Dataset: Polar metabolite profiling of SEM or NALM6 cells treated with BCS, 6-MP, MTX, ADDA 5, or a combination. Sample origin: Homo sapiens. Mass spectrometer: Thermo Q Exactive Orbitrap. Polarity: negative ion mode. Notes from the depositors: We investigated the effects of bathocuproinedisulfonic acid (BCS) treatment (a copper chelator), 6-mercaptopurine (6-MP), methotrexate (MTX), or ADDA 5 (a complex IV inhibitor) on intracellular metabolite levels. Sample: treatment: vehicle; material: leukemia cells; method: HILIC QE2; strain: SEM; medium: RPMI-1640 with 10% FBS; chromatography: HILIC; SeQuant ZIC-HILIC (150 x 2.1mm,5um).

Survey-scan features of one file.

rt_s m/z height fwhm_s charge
581 115.078 1.9e5 37 -
581 551.121 1.8e5 13 1
581 756.101 1.7e5 12 -
581 316.068 1.5e5 22 -
582 323.062 2.3e6 29 1
582 168.044 1.4e6 16 -
582 580.066 3.9e5 11 1
582 95.962 3.1e5 18 -
582 218.036 2.8e5 12 -
582 122.026 2.0e5 12 -
582 590.030 1.7e5 12 -
582 291.008 1.7e5 19 -
582 189.042 1.7e5 10 -
582 116.037 1.7e5 12 -
582 280.036 1.6e5 13 -
582 221.031 1.6e5 9 -
584 169.993 1.5e6 25 -
584 76.970 4.2e5 144 -
584 134.049 3.6e5 22 -
584 152.013 3.4e5 16 -
584 175.051 1.9e5 9 -
584 367.071 1.8e5 12 -
584 166.056 1.5e5 34 -
584 295.087 1.5e5 12 -
585 122.987 5.8e5 16 -
585 201.052 2.8e5 22 -
585 190.073 2.2e5 13 -
585 218.068 1.9e5 9 -
585 156.032 1.8e5 15 -
585 234.062 1.5e5 15 -
587 174.963 7.1e5 19 -
587 130.052 4.9e5 13 -
587 337.042 2.8e5 23 -
587 248.042 1.8e5 19 -
587 352.089 1.8e5 19 -
587 197.098 1.4e5 18 -
588 339.960 2.0e6 19 1
588 216.052 2.5e5 16 -
588 121.042 2.5e5 26 -
588 140.967 2.3e5 16 -
